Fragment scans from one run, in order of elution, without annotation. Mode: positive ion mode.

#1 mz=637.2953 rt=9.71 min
> 20 %: m/z 337.024 393.084 525.179 581.242 582.247 637.305
5–20 %: m/z 147.114 469.117 526.185 552.268

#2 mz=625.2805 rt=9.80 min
> 20 %: m/z 622.029 623.032
5–20 %: m/z 477.989 540.007 558.017 623.286
≤ 5 %: m/z 393.970 455.988 475.995 541.007

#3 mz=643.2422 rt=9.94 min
> 20 %: m/z 137.055 181.077 193.090 269.144 277.787 395.265 537.219 539.230 640.415 641.409

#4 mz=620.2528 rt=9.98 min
> 20 %: m/z 393.970 475.994 477.989 540.006 558.017 561.251
5–20 %: m/z 415.972 455.988 562.252 593.276

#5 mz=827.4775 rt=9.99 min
> 20 %: m/z 519.293 520.296 549.260
5–20 %: m/z 93.071 123.077 331.188 335.257 521.307 566.543 666.465

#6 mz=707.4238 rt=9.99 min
> 20 %: m/z 184.072 193.115 211.133 335.258 545.385
5–20 %: m/z 212.138 261.223 267.158 285.170 534.529

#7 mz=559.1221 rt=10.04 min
> 20 %: m/z 223.064 225.046 227.039 287.006 301.059 303.064 355.063 356.067 357.073 358.063

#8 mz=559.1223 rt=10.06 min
> 20 %: m/z 223.062 224.065 225.041 226.042 227.037 285.011 300.062 301.058 357.069 358.069

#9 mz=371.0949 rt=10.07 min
> 20 %: m/z 266.999 268.980 285.010 286.011 299.061
5–20 %: m/z 250.969 267.999 281.048 283.029 287.006

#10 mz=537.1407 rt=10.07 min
> 20 %: m/z 223.063 225.042 285.008 286.010 299.061 355.071 356.069
5–20 %: m/z 266.999 281.052 300.060

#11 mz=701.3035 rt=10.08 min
> 20 %: m/z 184.072
≤ 5 %: m/z 109.102 124.999 185.075 195.000 669.296 670.301

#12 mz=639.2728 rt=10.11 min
> 20 %: m/z 465.227 480.248 565.244 566.249 580.260 639.281
5–20 %: m/z 521.254 567.258 581.273 607.260

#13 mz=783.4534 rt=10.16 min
> 20 %: m/z 184.073 783.463
5–20 %: m/z 505.239
≤ 5 %: m/z 125.001 184.108 185.072 243.083 287.158 335.261 519.289

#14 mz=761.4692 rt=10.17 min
> 20 %: m/z 184.073 201.166
5–20 %: m/z 135.115 147.116 149.093 159.119 229.161 247.168 335.251 581.422

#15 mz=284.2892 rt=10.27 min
> 20 %: m/z 284.293
5–20 %: m/z 88.073 102.089 107.086 111.079 135.116 210.885 214.217 228.892 233.897

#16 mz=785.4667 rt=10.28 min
> 20 %: m/z 184.072
5–20 %: m/z 185.077 307.227 491.264
≤ 5 %: m/z 125.001 237.105 492.258 492.298 535.293 783.461

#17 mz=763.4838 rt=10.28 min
> 20 %: m/z 184.072 307.225
5–20 %: m/z 121.101 173.130 185.078 187.148 259.210 277.210 308.226 351.253

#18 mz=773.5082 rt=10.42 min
> 20 %: m/z 259.207 333.243 335.258 336.262 611.466 612.471
5–20 %: m/z 147.117 241.194 260.207 261.221

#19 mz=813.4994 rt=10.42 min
> 20 %: m/z 813.511
5–20 %: m/z 184.074 519.295 520.296 535.282
≤ 5 %: m/z 121.103 133.105 333.244 335.256 536.290

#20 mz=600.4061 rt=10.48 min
> 20 %: m/z 165.090 203.142 221.153 340.236 440.292
5–20 %: m/z 145.100 222.158 287.202 325.216 352.237

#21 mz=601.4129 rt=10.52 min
> 20 %: m/z 165.090 203.142 221.153
5–20 %: m/z 145.099 163.112 181.121 222.156 287.201 340.240 352.239

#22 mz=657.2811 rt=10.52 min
> 20 %: m/z 511.266 521.248 537.251 538.254 581.275 597.266 598.275 613.303 614.302 625.266

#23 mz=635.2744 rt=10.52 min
> 20 %: m/z 547.273 575.265 576.275 607.289
5–20 %: m/z 475.214 487.211 547.224 577.275 608.295 622.045

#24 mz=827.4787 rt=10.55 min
> 20 %: m/z 127.037 184.070 216.049 305.961 313.177 331.191 519.292 550.266 809.479 810.472

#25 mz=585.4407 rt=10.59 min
> 20 %: m/z 109.100 121.098 133.099 135.115 145.101 171.117 213.161 307.225 335.256 558.028

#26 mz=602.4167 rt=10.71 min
> 20 %: m/z 145.100 157.098 165.089 171.115 203.141 221.154
5–20 %: m/z 181.120 207.136 222.159 287.199

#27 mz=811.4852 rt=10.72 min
> 20 %: m/z 184.071 519.295
5–20 %: m/z 107.051 185.071 533.261 533.316 534.277 808.532 809.537 809.648

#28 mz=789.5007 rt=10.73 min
> 20 %: m/z 184.072 219.175 335.257
5–20 %: m/z 185.076 275.201 336.261 349.237 609.455 610.452
≤ 5 %: m/z 220.179

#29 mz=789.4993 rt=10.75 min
> 20 %: m/z 184.072 219.174 275.200 335.258 336.261 349.238 609.451
5–20 %: m/z 147.116 220.175 610.451

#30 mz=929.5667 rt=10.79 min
> 20 %: m/z 219.175 275.201 313.275 349.239 587.468 588.464
5–20 %: m/z 219.138 220.175 276.207 314.278

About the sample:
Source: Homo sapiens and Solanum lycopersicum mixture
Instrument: maXis
Material: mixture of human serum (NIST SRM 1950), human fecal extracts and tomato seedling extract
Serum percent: 50
Extract: 70/30 methanol/water, SPE Oasis HLB
Project: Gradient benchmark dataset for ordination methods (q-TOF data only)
